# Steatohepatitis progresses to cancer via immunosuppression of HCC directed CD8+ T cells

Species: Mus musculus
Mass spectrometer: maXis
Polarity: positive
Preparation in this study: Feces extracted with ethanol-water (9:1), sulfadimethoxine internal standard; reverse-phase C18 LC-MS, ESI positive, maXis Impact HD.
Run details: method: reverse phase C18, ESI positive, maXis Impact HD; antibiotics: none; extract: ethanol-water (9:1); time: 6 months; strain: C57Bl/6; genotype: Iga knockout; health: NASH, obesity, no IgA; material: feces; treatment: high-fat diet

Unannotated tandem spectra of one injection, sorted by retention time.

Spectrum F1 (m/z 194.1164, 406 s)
 mass/charge    Abundance
     89.0584           11
    130.9972            7
    135.0448            8
    136.0416            6
    137.0508           11
    152.9635           11
    165.1255            7
    167.0222            7
    171.9621           16
    194.1197          100

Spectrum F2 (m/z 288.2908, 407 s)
 mass/charge    Abundance
     96.0882            9
    151.1446           10
    226.2531           11
    229.0554           11
    229.1069            9
    270.2772           45
    271.2845           16
    276.1641           11
    277.1550            9
    288.2905          100

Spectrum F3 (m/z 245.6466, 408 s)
 mass/charge    Abundance
    150.0623           40
    162.1337           31
    163.0805           29
    177.0879           31
    207.0551           24
    213.0344           31
    216.1274           62
    225.1354           64
    234.1375          100
    236.1180           24

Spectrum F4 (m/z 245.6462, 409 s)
 mass/charge    Abundance
     95.0822           27
    145.0544           28
    161.0705           25
    170.0741           27
    175.1521           28
    188.1071           25
    216.1221           56
    225.1319           87
    229.1645           36
    234.1379          100

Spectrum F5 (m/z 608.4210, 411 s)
 mass/charge    Abundance
    357.2800           77
    358.2807           19
    395.2248           10
    413.2383           23
    431.2474           25
    449.2580           35
    450.2607           11
    467.2694           16
    599.4210           10
    608.4225          100

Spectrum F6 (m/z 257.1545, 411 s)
 mass/charge    Abundance
    170.0780           22
    184.0929           17
    207.1235           11
    216.1285           17
    225.1330          100
    233.1299           13
    234.1383           94
    237.1445           19
    246.1476           43
    248.1519            9

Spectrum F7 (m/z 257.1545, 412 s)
 mass/charge    Abundance
    107.0827           14
    135.1167           10
    207.1211            9
    216.1300           23
    225.1338           95
    233.1293           20
    234.1384          100
    237.1399           20
    243.1448           19
    246.1474           66

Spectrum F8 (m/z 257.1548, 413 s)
 mass/charge    Abundance
    171.0854           16
    184.0932           27
    216.1316           15
    224.1287           14
    225.1322           58
    233.1298           27
    234.1377          100
    237.1436           17
    243.1447           22
    246.1483           64

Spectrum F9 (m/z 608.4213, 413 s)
 mass/charge    Abundance
    357.2787          100
    358.2806           22
    413.2354           39
    431.2480           51
    432.2496           13
    447.2392           11
    449.2585           49
    467.2702           17
    599.4096           12
    608.4213           97

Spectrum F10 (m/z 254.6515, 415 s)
 mass/charge    Abundance
     79.0491           25
    109.0295           23
    140.0669           22
    156.0673           22
    161.1258           28
    224.1214           44
    225.1319           75
    233.1312          100
    234.1412           92
    243.1437           27

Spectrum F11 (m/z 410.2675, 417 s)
 mass/charge    Abundance
    238.1755            4
    238.2529           42
    239.2534            5
    256.2636           14
    329.2440            7
    336.2298            5
    357.2781           16
    358.2830            4
    392.2665            5
    410.2680          100

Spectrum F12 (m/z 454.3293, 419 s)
 mass/charge    Abundance
     86.0945            4
    104.1052           36
    105.1089            2
    124.9987            8
    166.0623            3
    184.0737           21
    311.2589            7
    434.2673            2
    452.3134           22
    454.3306          100

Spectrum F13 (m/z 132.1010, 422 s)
 mass/charge    Abundance
     86.0940           72
     88.0357           10
     90.0080           11
     90.9032            6
    113.9628           20
    120.0244            9
    121.9653           28
    132.1028          100

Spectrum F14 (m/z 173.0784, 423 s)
 mass/charge    Abundance
    131.0096            9
    131.9274           20
    132.0011            8
    134.0378           11
    140.0265           11
    149.9395           19
    149.9595           10
    150.0171           13
    153.9612           10
    173.0782          100

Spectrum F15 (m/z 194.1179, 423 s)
 mass/charge    Abundance
    109.9578            9
    120.0793           11
    135.0425           51
    148.9874            9
    151.9501           11
    152.9463            9
    153.9826           13
    167.0734           13
    169.9630           20
    194.1186          100

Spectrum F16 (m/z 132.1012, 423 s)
 mass/charge    Abundance
     79.0149            9
     83.9738           12
     86.0943          100
     90.9029            8
     97.0080           10
    113.9635           23
    114.0610            9
    121.9620            7
    132.0993           48

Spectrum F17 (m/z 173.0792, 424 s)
 mass/charge    Abundance
     88.9522            5
    130.0627            6
    132.0060            4
    149.0005            6
    149.9385            8
    150.0169            7
    150.9663            6
    155.9737            4
    168.0264            5
    173.0784          100

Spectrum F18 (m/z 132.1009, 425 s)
 mass/charge    Abundance
     86.0936           90
     90.9021            5
    108.9534            5
    113.9646           34
    121.0322            6
    121.9620           31
    123.9606            4
    132.1014          100

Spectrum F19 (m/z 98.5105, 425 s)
 mass/charge    Abundance
     77.9950           44
     86.0011            9
     87.0005           63
     96.0065          100
     97.0057           24

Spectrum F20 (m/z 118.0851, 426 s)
 mass/charge    Abundance
     80.9286           14
    100.0716            5
    101.0611            8
    118.0839          100

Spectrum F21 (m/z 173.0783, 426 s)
 mass/charge    Abundance
    122.0169            4
    130.9375            7
    131.9287           14
    132.0033           10
    133.9178            5
    133.9348            7
    149.9353            8
    150.0140           11
    171.0340            9
    173.0794          100

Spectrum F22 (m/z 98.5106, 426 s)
 mass/charge    Abundance
     86.0024           10
     87.0030          100
     96.0084           51

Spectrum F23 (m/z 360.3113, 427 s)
 mass/charge    Abundance
     83.0844            5
    102.0528            6
    137.0583          100
    138.0650            8
    264.2718           15
    282.2803           14
    300.2863            5
    342.3016           10
    358.2877           14
    360.3135           96

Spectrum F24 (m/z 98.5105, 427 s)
 mass/charge    Abundance
     77.9979           29
     86.0060           54
     87.0012          100
     95.0052           29
     96.0078           90

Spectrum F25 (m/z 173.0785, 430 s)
 mass/charge    Abundance
    114.0222           13
    125.9630           15
    129.9953           18
    130.0638           16
    131.9282           34
    137.0585           13
    149.9355           26
    150.0128           20
    151.9729           11
    173.0782          100

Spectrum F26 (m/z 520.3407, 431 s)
 mass/charge    Abundance
    184.0737          100
    185.0762            5
    507.5164            3
    520.3422           54

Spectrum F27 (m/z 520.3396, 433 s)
 mass/charge    Abundance
    125.0016            3
    184.0730          100
    185.0782            7
    502.3383            4
    520.3425           52

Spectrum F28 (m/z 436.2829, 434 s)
 mass/charge    Abundance
     94.9011            4
     98.9836            8
    165.0939            7
    171.1052            4
    198.0498           12
    241.0527            4
    243.1837            4
    264.2702           26
    282.2812           17
    436.2838          100

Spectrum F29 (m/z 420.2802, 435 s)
 mass/charge    Abundance
     95.0823            6
    102.0512            6
    134.0285           17
    174.0568           13
    179.0406            7
    210.0786           12
    285.2428           57
    286.2499            7
    331.2163            7
    420.2805          100

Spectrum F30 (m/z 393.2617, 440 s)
 mass/charge    Abundance
    149.0234            4
    172.9521            5
    391.2451          100
    393.2620           97

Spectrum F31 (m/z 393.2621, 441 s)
 mass/charge    Abundance
    258.8447            4
    264.0219            4
    323.7682            4
    327.2050            4
    357.2774            4
    373.2732            4
    373.6649            4
    379.3179            4
    391.2468          100
    393.2627           73

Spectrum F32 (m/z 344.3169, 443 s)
 mass/charge    Abundance
     88.0739            6
    252.2679            4
    254.2833            4
    270.2809            7
    282.2803           32
    283.2823            4
    300.2910           45
    301.2925           14
    326.3072            5
    344.3170          100

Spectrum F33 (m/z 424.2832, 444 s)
 mass/charge    Abundance
    142.0229            1
    155.0129            3
    198.0518            2
    252.2694           25
    253.2741            4
    270.2795            9
    350.2471            4
    381.2397            2
    406.2731            5
    424.2834          100

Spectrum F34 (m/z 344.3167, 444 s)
 mass/charge    Abundance
     88.0759            4
    252.2657            3
    264.2643            3
    270.2803            3
    282.2816           28
    283.2816            3
    300.2921           42
    301.2917            6
    326.3084            4
    344.3169          100

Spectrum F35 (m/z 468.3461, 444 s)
 mass/charge    Abundance
     86.0951            5
    104.1058           31
    124.9985            5
    155.0068            1
    184.0742           17
    299.2650            3
    325.2783            2
    326.2844            1
    466.3279           13
    468.3464          100

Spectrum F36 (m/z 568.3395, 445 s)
 mass/charge    Abundance
    104.1048           21
    184.0731           74
    185.0784            6
    385.2712            4
    507.2397            9
    508.2523            8
    550.3224            6
    565.3765            7
    566.3171           18
    568.3442          100

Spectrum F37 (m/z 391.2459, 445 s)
 mass/charge    Abundance
    110.8456            3
    111.0819            3
    159.0744            3
    161.1372            3
    210.9707            3
    237.0091            3
    354.2676            3
    371.2997            4
    372.3015            3
    391.2469          100

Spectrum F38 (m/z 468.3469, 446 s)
 mass/charge    Abundance
     86.0955            6
    104.1049           36
    105.1085            3
    124.9975           12
    184.0735           30
    224.1068            2
    240.0982            5
    299.2576            2
    466.3290           46
    468.3464          100

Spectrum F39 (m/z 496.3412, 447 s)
 mass/charge    Abundance
    124.9989            4
    184.0736          100
    185.0754            5
    496.3413           69

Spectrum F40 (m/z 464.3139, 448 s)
 mass/charge    Abundance
     95.0851            5
    104.1068            9
    124.9977            6
    184.0757            6
    247.2487            5
    290.2879           18
    291.2880            6
    308.2957           12
    462.3000          100
    464.3135           45

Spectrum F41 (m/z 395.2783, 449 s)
 mass/charge    Abundance
     81.0660            4
    133.0957            5
    320.1762            4
    349.3127            4
    363.7495            5
    378.3182            4
    393.2602           69
    393.3077            5
    393.3461           12
    395.2789          100

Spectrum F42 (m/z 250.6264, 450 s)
 mass/charge    Abundance
    118.9213           22
    124.0762           20
    136.9311          100
    154.9411           54
    163.0028           23
    172.9541           43
    184.1198           18
    195.0576           20
    208.9739           17
    231.0068           18

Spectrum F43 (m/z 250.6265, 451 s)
 mass/charge    Abundance
    115.0095           34
    118.9198          100
    125.0722           36
    129.9816           28
    136.9287           84
    154.9386           36
    190.9651           66
    217.1821           28
    229.0096           31
    229.0537           28

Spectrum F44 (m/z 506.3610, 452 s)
 mass/charge    Abundance
     86.0948            2
    104.1052           36
    105.1094            3
    124.9985            8
    184.0733           23
    363.2885            5
    503.3148            2
    503.3679            2
    504.3362            2
    506.3624          100

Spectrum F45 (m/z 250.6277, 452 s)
 mass/charge    Abundance
    123.1170           18
    136.9343          100
    154.9434           75
    172.9527           39
    181.0390           19
    189.0507           27
    190.9644           21
    215.1176           21
    228.9860           19
    230.0174           28

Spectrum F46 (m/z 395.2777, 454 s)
 mass/charge    Abundance
    125.0214            3
    135.1150            3
    173.0925            3
    266.2531            2
    277.1212            3
    311.1792            2
    353.1578            2
    353.1951            2
    393.2634           32
    395.2767          100

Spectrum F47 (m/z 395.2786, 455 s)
 mass/charge    Abundance
    213.1723            5
    262.0915            4
    277.1270            5
    304.2723            4
    309.2506            4
    379.3268            5
    393.2099            9
    393.2608          100
    393.3376            7
    395.2776           91

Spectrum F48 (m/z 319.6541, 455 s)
 mass/charge    Abundance
    118.9192           70
    124.0706           54
    172.9540           63
    197.9843           49
    210.9691           63
    218.0421           53
    257.9977           94
    272.0225           63
    277.1600          100
    319.6587           97

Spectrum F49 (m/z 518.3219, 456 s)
 mass/charge    Abundance
     86.0950            8
    104.1054           26
    146.9799            9
    313.2703           11
    459.2495           50
    460.2523           16
    461.2528            4
    515.3184            6
    515.8152           10
    518.3235          100

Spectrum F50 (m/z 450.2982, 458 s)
 mass/charge    Abundance
    121.1021            3
    173.0174            4
    278.2860           36
    279.2861            5
    296.2956            9
    313.2739           17
    353.2009            3
    432.2911            4
    436.2809            7
    450.2993          100

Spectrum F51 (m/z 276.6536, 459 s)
 mass/charge    Abundance
     81.0675          100
     83.0828           67
     95.0829           43
    104.1030           36
    119.0901           64
    179.1380           39
    192.0992           46
    192.9760           45
    198.9686           43
    256.0052           71

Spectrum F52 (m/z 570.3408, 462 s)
 mass/charge    Abundance
    122.0590           40
    140.0698           15
    158.0811           47
    176.0919           33
    220.0383           20
    276.0632           14
    516.3098          100
    517.3116           27
    534.3232           15
    570.3394           90

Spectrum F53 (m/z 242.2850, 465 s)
 mass/charge    Abundance
     85.0987            6
     99.9788            6
    125.0361            8
    154.0361            7
    172.9521            5
    184.9875            5
    195.9654            6
    206.1189            9
    227.1548           11
    242.2853          100

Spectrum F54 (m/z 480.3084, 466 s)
 mass/charge    Abundance
    104.1050            5
    216.0647            5
    308.2963            7
    310.2775            6
    339.2909          100
    340.2926           20
    397.2673            5
    419.2575            7
    462.3022           14
    480.3106           83

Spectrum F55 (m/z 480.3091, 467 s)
 mass/charge    Abundance
    155.0148            3
    184.0744            3
    308.2975           11
    339.2913           85
    340.2931           18
    341.2933            3
    419.2548            6
    462.2956           20
    463.2963            4
    480.3103          100

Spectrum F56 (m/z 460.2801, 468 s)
 mass/charge    Abundance
    136.9299            6
    176.9909           15
    284.2966            6
    417.2383           56
    418.2406           16
    419.2512            7
    433.1998            6
    451.2144            6
    458.2832            7
    460.2813          100

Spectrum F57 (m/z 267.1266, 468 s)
 mass/charge    Abundance
    151.0983           22
    154.9418           26
    156.0094           41
    170.9131           98
    188.9247          100
    208.9266           36
    226.9417           60
    230.9468           30
    231.9664           23
    257.1268           44

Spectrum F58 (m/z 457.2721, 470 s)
 mass/charge    Abundance
    136.9302           14
    154.9392           15
    176.9913           27
    228.9778           19
    266.2831           21
    308.9476           19
    417.2385          100
    418.2377           16
    451.2145           27
    457.2733           54

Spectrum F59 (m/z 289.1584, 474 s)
 mass/charge    Abundance
     86.0940           54
    184.0730           67
    214.9377           75
    237.9942           43
    247.1155           54
    252.9582           66
    256.1188           70
    265.1277           44
    277.1455           75
    278.1520          100

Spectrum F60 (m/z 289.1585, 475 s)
 mass/charge    Abundance
    104.1051           66
    184.0758           69
    214.9389           59
    240.0173           43
    240.1010           37
    256.0029           70
    270.9604           54
    271.1262           36
    277.1441           66
    278.1495          100

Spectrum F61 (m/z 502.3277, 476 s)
 mass/charge    Abundance
     86.0939            8
    104.1050           25
    146.9787            4
    443.2533           55
    444.2519           17
    445.2684           38
    446.2722            8
    499.3193            7
    500.3300           15
    502.3289          100

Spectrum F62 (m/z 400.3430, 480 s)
 mass/charge    Abundance
     85.0264           28
     86.0297            1
    144.1009            3
    199.0754            1
    239.2370            1
    299.1614            1
    341.2708            7
    342.2718            1
    400.3435          100

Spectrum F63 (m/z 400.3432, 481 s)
 mass/charge    Abundance
     85.0262           26
     85.0975            1
     86.0297            1
    144.1022            2
    199.0748            1
    239.2357            2
    299.1630            1
    341.2686            5
    342.2768            2
    400.3432          100

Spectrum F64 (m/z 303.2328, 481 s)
 mass/charge    Abundance
     81.0682           22
     95.0840           20
    105.0693           18
    117.0698           16
    133.1034           16
    141.0689           16
    145.0997           17
    161.1002           15
    244.9521           16
    303.2348          100

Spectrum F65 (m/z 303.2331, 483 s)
 mass/charge    Abundance
     93.0655           23
    109.0978           27
    131.0851           25
    145.0991           41
    161.1306           21
    184.0720           21
    261.1110           28
    269.9812           22
    282.1528           23
    303.2332          100

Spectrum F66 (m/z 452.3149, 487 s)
 mass/charge    Abundance
     85.1000            3
    155.0110            5
    280.3004           37
    281.3054            9
    298.3084           18
    357.2256            3
    378.2596            2
    411.2628            2
    434.2968            3
    452.3156          100

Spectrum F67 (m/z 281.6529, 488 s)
 mass/charge    Abundance
     95.0841           46
    153.1651           46
    184.0714           88
    196.9307           77
    197.1553           51
    214.9385           82
    244.9505           38
    252.9553           55
    256.0032          100
    270.9702           59

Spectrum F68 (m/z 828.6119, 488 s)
 mass/charge    Abundance
    104.1066           11
    292.3024            5
    464.3106           19
    469.2704            6
    471.2866           41
    472.2894           10
    528.3436            7
    530.3575          100
    531.3639           41
    532.3583            5

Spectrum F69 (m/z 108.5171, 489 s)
 mass/charge    Abundance
     77.9978           67
     87.0005          100
     96.0072           42
     99.0040           43
     99.0708           19

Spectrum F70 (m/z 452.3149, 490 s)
 mass/charge    Abundance
    155.0101            5
    280.3003           34
    281.3067            5
    298.3110           11
    299.3080            2
    313.2749            2
    434.3011            4
    435.3056            3
    449.3037            2
    452.3150          100

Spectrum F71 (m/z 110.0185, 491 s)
 mass/charge    Abundance
     79.0172           26
     86.0044           56
     87.0031           95
     88.0020           40
     89.0106           28
     96.0065          100
     98.9950           23
    105.0130           18

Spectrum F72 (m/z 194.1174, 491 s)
 mass/charge    Abundance
    107.9568           25
    108.0759            6
    108.0920            7
    119.0878            7
    135.0426           24
    147.9945            7
    151.9484           16
    167.0738            7
    169.9565            7
    194.1193          100

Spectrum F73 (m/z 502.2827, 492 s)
 mass/charge    Abundance
    104.1052           12
    397.2413           17
    415.2505           29
    416.2633           13
    433.2613           49
    434.2692           13
    451.2733          100
    452.2772           15
    479.2661           55
    499.3483           11

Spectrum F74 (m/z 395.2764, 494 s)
 mass/charge    Abundance
     95.0819            3
    117.0736            3
    173.1224            4
    198.0451            4
    271.1174            4
    331.8739            3
    336.1207            3
    353.1693            5
    393.2567           15
    395.2784          100

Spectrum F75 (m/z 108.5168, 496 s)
 mass/charge    Abundance
     86.0058           15
     87.0029          100
     96.0081           42
     99.0055           14
     99.9476            8

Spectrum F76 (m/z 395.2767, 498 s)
 mass/charge    Abundance
     95.0839            4
    122.1017            4
    191.1831            4
    227.2006            4
    243.0884            6
    246.9913            4
    353.2004            5
    393.2639           14
    393.3505            4
    395.2759          100

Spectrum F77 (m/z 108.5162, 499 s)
 mass/charge    Abundance
     86.0022           14
     87.0032          100
     95.0281           15
     96.0062           43
     98.0162           17
     98.9471           16
     99.0128           17

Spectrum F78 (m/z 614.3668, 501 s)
 mass/charge    Abundance
    140.0693           18
    158.0802           40
    176.0921           19
    220.0366           16
    341.3044           92
    342.3115           13
    560.3349           27
    561.3409           12
    596.3636            8
    614.3645          100

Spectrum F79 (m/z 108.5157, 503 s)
 mass/charge    Abundance
     77.9979           47
     79.0528           68
     85.9987           40
     87.0039           98
     96.0065          100
     99.9440           67

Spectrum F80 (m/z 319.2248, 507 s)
 mass/charge    Abundance
    112.0265           16
    194.1249            7
    217.1249            6
    223.0488            9
    244.1525            6
    285.2433            8
    300.2926            7
    303.1815            9
    317.2277            8
    319.2262          100

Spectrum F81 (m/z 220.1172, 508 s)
 mass/charge    Abundance
    107.0888           14
    109.1011           11
    113.9677           12
    123.1127           10
    128.0429           10
    146.9715           19
    164.9835           47
    187.9992          100
    198.1273           11
    211.2074           19

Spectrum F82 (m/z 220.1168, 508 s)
 mass/charge    Abundance
     99.1117           12
    115.9651           10
    116.9642           11
    141.0202           11
    149.0110           11
    164.9833           18
    166.0867            9
    188.0022          100
    188.9999           26
    191.9929           10

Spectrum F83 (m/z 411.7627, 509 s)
 mass/charge    Abundance
     85.0266           49
    118.9213           43
    148.0033          100
    154.9415           85
    169.0671           43
    192.9582           51
    228.9744           96
    363.6957           45
    371.7585           56
    409.3098           47

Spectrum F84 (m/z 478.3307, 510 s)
 mass/charge    Abundance
    198.0537            4
    306.3142            5
    310.3108           17
    341.3063          100
    342.3093            4
    421.2732            6
    464.3168           26
    478.3275           11

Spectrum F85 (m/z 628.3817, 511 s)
 mass/charge    Abundance
    122.0585           31
    152.0715           19
    188.0918           39
    220.0372           33
    276.0597           23
    544.3397           96
    545.3440           32
    592.3592           40
    610.3762           25
    628.3810          100

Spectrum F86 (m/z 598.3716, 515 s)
 mass/charge    Abundance
    122.0588           26
    140.0697           18
    158.0816           26
    176.0912           32
    220.0361           16
    283.2633          100
    341.3068           29
    544.3397           93
    545.3421           26
    598.3720           94

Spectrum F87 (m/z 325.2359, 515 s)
 mass/charge    Abundance
     85.0986            7
    135.1155            7
    149.1336           10
    247.2437           15
    265.2547           25
    266.2547            6
    283.2646           74
    284.2647            6
    323.2560           56
    325.2361          100

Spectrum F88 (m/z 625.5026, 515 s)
 mass/charge    Abundance
    321.2417            5
    322.2269           23
    322.7294            7
    323.2560           85
    324.2588           19
    325.2357          100
    326.2384           19
    472.3600            5
    473.3497           10
    473.8515            7

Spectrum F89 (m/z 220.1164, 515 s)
 mass/charge    Abundance
     96.0940            5
    109.0979            4
    111.9665            4
    116.9579            7
    142.0373            5
    164.9835           19
    186.0014            6
    188.0002          100
    204.0159            5
    211.2055           16

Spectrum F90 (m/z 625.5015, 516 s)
 mass/charge    Abundance
    321.2431            3
    322.2276           10
    322.7296            4
    323.2579           50
    324.2569           11
    325.2346          100
    326.2399           14
    473.3581            7
    623.3796            3

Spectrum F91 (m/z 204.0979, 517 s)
 mass/charge    Abundance
     81.0674           12
     83.0813           17
     90.9485           12
    107.0843            9
    121.0988           14
    146.9730           11
    149.1319           19
    162.9891            9
    164.9821          100
    204.0959           13

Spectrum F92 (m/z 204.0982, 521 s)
 mass/charge    Abundance
     79.0498            6
    107.0871           13
    116.9586            9
    121.1031            7
    135.1172           14
    139.0618            7
    146.9695           16
    164.9845          100
    165.9922            8
    174.9845            8

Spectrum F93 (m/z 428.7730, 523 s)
 mass/charge    Abundance
    118.9192           14
    136.9318           24
    154.9381           12
    172.9538           14
    269.9706           11
    294.3152           20
    335.1972           15
    383.1865           17
    426.3585           15
    428.7733          100

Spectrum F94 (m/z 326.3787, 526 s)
 mass/charge    Abundance
     81.0662            1
     95.0863            1
    137.1270            2
    186.2211           12
    219.2115            2
    237.2210            4
    255.2327            2
    271.0998            1
    311.2589            8
    326.3792          100

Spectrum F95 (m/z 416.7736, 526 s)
 mass/charge    Abundance
     86.0947            9
    118.9189           10
    136.9308           26
    154.9398           22
    172.9533           22
    192.9582           13
    228.9801           17
    383.1867            9
    396.3440           16
    416.7727          100

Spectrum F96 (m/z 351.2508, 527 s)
 mass/charge    Abundance
    121.1043            2
    139.0445            3
    193.1157            2
    243.2120            2
    261.2247            3
    311.1917            3
    311.7326            2
    348.7281            3
    349.2418           10
    351.2505          100

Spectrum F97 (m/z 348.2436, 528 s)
 mass/charge    Abundance
     81.0671            7
    112.0275           18
    130.9999           12
    149.0123            7
    230.1368           10
    237.2183            9
    293.1815           16
    311.1899           22
    329.2041            8
    348.2428          100

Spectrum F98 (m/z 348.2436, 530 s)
 mass/charge    Abundance
    112.0271            9
    121.0318            6
    131.0012            8
    149.0113            8
    237.2228            7
    293.1786           11
    311.1898           31
    311.2567            8
    329.1991           22
    348.2425          100

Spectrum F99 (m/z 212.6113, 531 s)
 mass/charge    Abundance
     83.0416           15
     93.0696           24
     95.0835           27
    127.9726           17
    146.9729           20
    164.9844          100
    166.9881           26
    174.9845           19
    188.0018           25
    210.1312           18

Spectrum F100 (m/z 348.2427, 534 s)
 mass/charge    Abundance
    112.0283            6
    130.9988            9
    223.0489            9
    237.2211           21
    293.1792           13
    311.1896           46
    311.2591           15
    329.2015           17
    329.2667           13
    348.2427          100

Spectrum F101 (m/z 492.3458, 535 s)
 mass/charge    Abundance
    123.1158            2
    142.0236            2
    155.0107            4
    173.0199            4
    320.3332           33
    321.3352            8
    338.3428           12
    418.3072            2
    474.3380            4
    492.3469          100

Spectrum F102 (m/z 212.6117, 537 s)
 mass/charge    Abundance
     81.0713           16
     97.0985           14
    107.9785           10
    135.9700            9
    153.1002            9
    163.9843           13
    164.9843          100
    166.9877           13
    177.1659           10
    188.0004           32

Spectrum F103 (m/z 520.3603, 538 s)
 mass/charge    Abundance
    100.0751           29
    184.0757           29
    237.2234           70
    311.2586           53
    327.1623           76
    329.2711           38
    356.2279           87
    356.7311           30
    383.1866          100
    384.1890           28

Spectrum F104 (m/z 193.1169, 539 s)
 mass/charge    Abundance
    121.9600           13
    131.0013           16
    135.0432           50
    149.0134           26
    151.9507           19
    164.9854           33
    167.0171           26
    169.9613           19
    185.0293           20
    193.1172          100

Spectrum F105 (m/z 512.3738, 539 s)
 mass/charge    Abundance
    104.1048           34
    184.0727           16
    230.1358           12
    311.1882           17
    341.3081           11
    348.2436          100
    348.7443           47
    349.2452           15
    510.3947           63
    512.3713           20

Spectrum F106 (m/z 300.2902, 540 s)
 mass/charge    Abundance
     83.0463           37
     83.0828           31
     97.0980          100
    136.0786           34
    141.1211           40
    165.0880           37
    252.2705           54
    258.0132           36
    274.8911           37
    283.2653           71

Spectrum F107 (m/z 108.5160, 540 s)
 mass/charge    Abundance
     77.9961          100
     86.0053           23
     87.0009           25
     95.9988           18
     98.0074            9
     98.9524           32

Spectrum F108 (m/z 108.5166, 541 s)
 mass/charge    Abundance
     86.0044          100
     87.0027           60
     95.9970           58
     99.9402           25
    105.0104           44

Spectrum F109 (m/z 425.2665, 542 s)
 mass/charge    Abundance
     85.0257            5
    239.1345            1
    249.1465            2
    302.6694            1
    355.2739            2
    383.7406            1
    387.3162            2
    422.7324            2
    423.2889            2
    425.2679          100

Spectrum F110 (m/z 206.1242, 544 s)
 mass/charge    Abundance
     95.0863           19
    116.9639           26
    131.0000           10
    134.9732           12
    136.1227            9
    146.9711            8
    149.0079           10
    164.9828          100
    166.9864            9
    174.9791           10

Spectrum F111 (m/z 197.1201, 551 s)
 mass/charge    Abundance
     81.0680           28
     95.0831           22
     98.9733           16
    112.9872           25
    119.0003           16
    123.1149           34
    131.0012           82
    149.0115          100
    167.0252           53
    197.1191           93

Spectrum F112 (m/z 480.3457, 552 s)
 mass/charge    Abundance
    124.0379            9
    155.0096            5
    308.3320           39
    309.3331            5
    310.3417            3
    326.3439           15
    406.3086            4
    439.3156            4
    462.3303            6
    480.3474          100

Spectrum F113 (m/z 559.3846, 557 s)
 mass/charge    Abundance
    245.2263           23
    263.2386           76
    333.1560           20
    335.1664          100
    336.1725           28
    337.2751           34
    382.2457           30
    382.7462           33
    383.2425           20
    409.2049           88

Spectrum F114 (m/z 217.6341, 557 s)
 mass/charge    Abundance
     81.0668           21
     95.0837           13
    121.1024            8
    131.0004           66
    149.0109           65
    163.1496            8
    167.0226           17
    175.1537            7
    197.1195          100
    206.1260           79

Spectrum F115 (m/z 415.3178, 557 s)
 mass/charge    Abundance
    109.0991           13
    175.1171            9
    245.2273           42
    246.2338           10
    263.2357          100
    264.2385           15
    337.2747           53
    338.2722           10
    343.1638           12
    355.2862           25

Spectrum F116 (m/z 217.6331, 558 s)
 mass/charge    Abundance
     81.0684           22
     95.0836           15
    105.0679            9
    131.0003           60
    149.0112           65
    161.1302           11
    167.0211           32
    190.1631            9
    197.1195           67
    206.1244          100

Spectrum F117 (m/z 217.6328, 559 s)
 mass/charge    Abundance
     81.0668           13
     93.0672            8
    107.0848            8
    109.0996            9
    131.0005           37
    147.1192            8
    149.0124           54
    167.0223           29
    197.1201           97
    206.1259          100

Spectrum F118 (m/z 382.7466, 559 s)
 mass/charge    Abundance
     81.0675           15
     95.0837           11
    245.2264           20
    263.2390           65
    264.2448           11
    333.1556           20
    335.1674          100
    336.1678           14
    337.2754           31
    353.1729           13
